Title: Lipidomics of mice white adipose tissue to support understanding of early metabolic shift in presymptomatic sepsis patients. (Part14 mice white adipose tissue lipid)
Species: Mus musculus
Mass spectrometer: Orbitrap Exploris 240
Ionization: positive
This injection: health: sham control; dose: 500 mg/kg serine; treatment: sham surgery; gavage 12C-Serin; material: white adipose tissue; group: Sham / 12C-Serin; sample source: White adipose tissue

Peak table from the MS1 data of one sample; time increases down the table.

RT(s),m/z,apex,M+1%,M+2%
805,1270.938,2.6e5,-,-
805,999.291,2.1e5,-,-
805,1020.959,2.1e5,-,-
805,814.945,2.0e5,-,-
805,258.098,1.7e5,-,-
805,1134.254,1.1e6,107,-
805,1191.316,8.7e5,-,-
805,1190.315,6.5e5,-,-
805,1193.315,5.9e5,61,-
805,1138.251,5.4e5,-,-
805,1072.234,4.6e5,99,96
805,863.140,3.6e5,-,-
805,853.301,3.5e5,102,-
805,759.225,3.3e5,78,-
805,804.489,2.9e5,-,-
805,1031.965,2.7e5,-,-
805,1169.616,2.2e5,-,-
805,904.274,1.6e5,-,-
805,1050.161,1.6e5,-,-
806,829.679,6.4e5,66,-
806,802.632,4.4e5,-,-
806,1086.249,3.9e5,108,88
806,1032.167,3.7e5,-,-
806,1043.975,3.2e5,-,-
806,862.975,2.8e5,-,-
806,1031.766,2.4e5,-,-
806,1285.451,2.1e5,96,-
806,1328.981,2.1e5,-,-
806,820.499,1.9e5,-,-
806,748.621,1.8e5,-,-
806,1299.960,1.8e5,-,-
807,744.206,6.5e5,70,61
807,780.592,3.7e5,72,-
807,1043.574,3.3e5,-,-
807,1055.184,3.3e5,-,-
807,1043.775,3.2e5,-,-
807,872.650,3.0e5,-,-
807,600.520,3.0e5,-,-
807,704.619,2.8e5,-,-
807,1300.213,2.2e5,-,-
807,759.283,2.1e5,-,-
807,872.817,2.1e5,-,-
807,1032.568,1.7e5,-,-
807,1066.591,1.4e5,-,-
807,667.528,1.2e6,49,-
807,924.270,8.4e5,85,78
807,683.501,5.9e5,49,-
807,690.604,4.4e5,-,-
807,1066.992,3.4e5,-,-
807,892.166,2.8e5,-,-
807,1066.792,2.6e5,-,-
807,882.656,2.4e5,-,-
807,767.289,2.3e5,-,-
807,1314.470,2.1e5,-,-
807,1079.000,1.8e5,-,-
808,892.335,2.9e5,-,-
808,1078.400,2.5e5,-,-
808,783.730,2.3e5,-,-
808,1329.231,2.3e5,-,-
808,1090.409,2.0e5,-,-
808,220.935,1.8e5,-,-
808,1329.482,1.6e5,-,-
808,1343.742,1.5e5,-,-
808,596.223,1.5e5,-,-
808,1090.809,1.5e5,-,-
808,629.512,1.4e6,46,-
808,645.486,5.8e5,39,-
808,1113.224,3.2e5,-,-
808,1055.385,3.1e5,-,-
808,652.586,2.6e5,-,-
808,911.513,2.5e5,-,-
808,1101.416,2.5e5,-,-
808,882.490,2.4e5,-,-
808,901.672,2.3e5,95,-
808,666.605,2.2e5,-,-
808,901.841,2.1e5,-,-
808,1372.761,2.1e5,-,-
808,792.165,1.9e5,-,-
808,728.583,1.6e5,-,-
808,1314.972,1.5e5,-,-
808,775.724,1.4e5,-,-
808,851.255,1.2e5,-,-
809,1067.193,2.9e5,-,-
809,783.872,2.3e5,-,-
809,1090.206,2.3e5,-,-
809,1358.252,2.2e5,-,-
809,1102.018,2.1e5,-,-
809,703.214,1.8e5,-,-
809,746.629,1.8e5,-,-
809,1358.003,1.8e5,106,-
809,1113.624,1.6e5,-,-
809,959.882,1.5e5,-,-
809,911.345,1.5e5,145,-
809,572.436,1.4e5,-,-
809,979.763,1.3e5,-,-
810,690.567,4.6e5,37,-
810,1101.817,4.0e5,-,-
810,800.456,3.0e5,-,-
810,695.524,2.4e5,-,-
810,1090.009,2.4e5,-,-
